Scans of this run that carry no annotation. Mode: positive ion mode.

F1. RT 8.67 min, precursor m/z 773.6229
> 86.1031:22
> 125.0042:13
> 146.9860:2
> 184.0770:100
> 185.0798:6

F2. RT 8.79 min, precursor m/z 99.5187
> 74.9439:16
> 79.0059:37
> 88.0107:10
> 89.0094:11
> 95.0564:7
> 97.0167:100
> 98.0117:38

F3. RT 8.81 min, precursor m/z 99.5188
> 74.9429:12
> 74.9844:9
> 79.0059:8
> 84.0046:14
> 84.9431:8
> 88.0134:34
> 89.0093:32
> 92.9572:15
> 97.0157:100
> 97.0794:6
> 98.0139:46

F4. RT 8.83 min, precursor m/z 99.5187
> 74.9361:5
> 79.0261:11
> 88.0120:32
> 88.0285:9
> 92.9551:33
> 93.0094:23
> 97.0165:100
> 98.0141:18

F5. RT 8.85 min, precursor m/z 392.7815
> 84.9661:53
> 86.1038:99
> 87.1075:26
> 104.1121:40
> 110.9784:21
> 117.0020:18
> 118.9269:18
> 125.0062:77
> 136.9365:49
> 147.0006:19
> 154.9472:81
> 158.9310:18
> 161.9671:17
> 162.9537:27
> 165.0133:20
> 172.9551:61
> 180.9585:89
> 184.0749:52
> 190.9669:59
> 198.9732:60
> 210.9709:24
> 216.9811:74
> 228.9818:22
> 246.9226:16
> 280.9949:24
> 295.1852:18
> 296.1931:29
> 313.2013:43
> 331.2176:100
> 332.2216:24
> 337.2054:74
> 338.2159:23
> 339.2202:48
> 343.1987:26
> 355.2179:27
> 357.2268:27

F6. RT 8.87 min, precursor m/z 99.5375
> 87.0136:19
> 88.0123:63
> 88.0303:17
> 89.0079:16
> 90.9527:9
> 93.0085:13
> 97.0157:100
> 98.0145:40

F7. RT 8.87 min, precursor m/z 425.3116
> 79.0617:15
> 81.0769:12
> 84.9650:18
> 86.1039:82
> 87.1097:18
> 102.9766:18
> 104.1121:41
> 118.9265:18
> 125.0061:28
> 136.9356:65
> 154.9471:45
> 158.9337:20
> 162.9520:34
> 163.0192:15
> 172.9543:69
> 180.9620:74
> 184.0774:39
> 190.9673:62
> 194.9512:16
> 198.9715:76
> 216.9818:100
> 217.9889:15
> 232.9319:23
> 234.9900:16
> 240.0336:12
> 250.9404:35
> 264.2714:44
> 265.2763:15
> 268.9525:12
> 313.2084:14
> 331.2160:14
> 339.2209:17
> 343.1953:19
> 367.1917:12
> 416.3083:20
> 425.3141:47

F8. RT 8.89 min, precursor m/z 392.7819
> 84.0890:15
> 84.9652:17
> 86.1025:100
> 102.9332:16
> 104.1117:65
> 111.0005:24
> 118.9245:23
> 119.9328:15
> 125.0047:50
> 136.9366:75
> 139.0468:15
> 154.9472:99
> 158.9284:20
> 161.0186:21
> 162.9503:23
> 172.9572:56
> 180.9580:21
> 184.0794:23
> 190.9656:84
> 193.0503:15
> 198.9736:49
> 210.9646:21
> 216.9822:87
> 217.9930:14
> 228.9747:15
> 240.0333:16
> 263.9021:21
> 286.9012:14
> 295.2021:18
> 313.2079:54
> 331.2103:91
> 332.2191:32
> 337.2058:48
> 339.2205:48
> 343.2016:38
> 344.8537:18

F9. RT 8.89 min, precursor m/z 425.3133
> 79.0618:25
> 82.0705:24
> 84.9657:36
> 86.1037:91
> 87.1072:16
> 91.0608:15
> 93.0772:18
> 95.0938:22
> 98.9896:19
> 102.9321:16
> 102.9741:21
> 104.1123:55
> 118.9262:19
> 125.0061:38
> 136.9357:88
> 154.9457:51
> 158.9284:18
> 162.9500:32
> 172.9547:69
> 176.9460:20
> 180.9617:66
> 184.0764:38
> 190.9661:100
> 198.9706:95
> 214.9215:16
> 216.9814:91
> 240.0369:16
> 250.9395:17
> 253.1483:17
> 264.2692:55
> 313.2033:15
> 331.2174:20
> 337.2056:20
> 343.1953:41
> 416.3136:29
> 425.3084:34

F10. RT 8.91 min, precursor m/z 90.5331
> 78.0056:26
> 79.0252:99
> 84.9510:17
> 85.9043:29
> 86.0242:20
> 86.0401:13
> 87.0105:100
> 88.0226:29

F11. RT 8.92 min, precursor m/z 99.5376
> 74.9455:9
> 79.0263:17
> 84.9526:6
> 87.0113:31
> 88.0111:16
> 88.0320:18
> 88.0670:7
> 90.9537:16
> 92.9566:20
> 93.9613:4
> 96.0155:25
> 97.0150:100
> 97.0370:7
> 98.0135:31

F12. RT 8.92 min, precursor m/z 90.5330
> 76.0038:13
> 77.0295:17
> 78.0049:12
> 79.0133:13
> 87.0112:100
> 88.0079:17
> 88.0303:22

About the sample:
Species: Mus musculus
Mass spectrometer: impact
Study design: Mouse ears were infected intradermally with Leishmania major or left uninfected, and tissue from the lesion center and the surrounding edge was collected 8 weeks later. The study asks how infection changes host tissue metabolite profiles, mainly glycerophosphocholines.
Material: ear tissue, lesion site or matched center
Time: 8 weeks post-infection
Extract: organic (dichloromethane:methanol 3:1)
Treatment: Leishmania major infection
Dataset: Leishmania major ear infection Apr 2017
Repository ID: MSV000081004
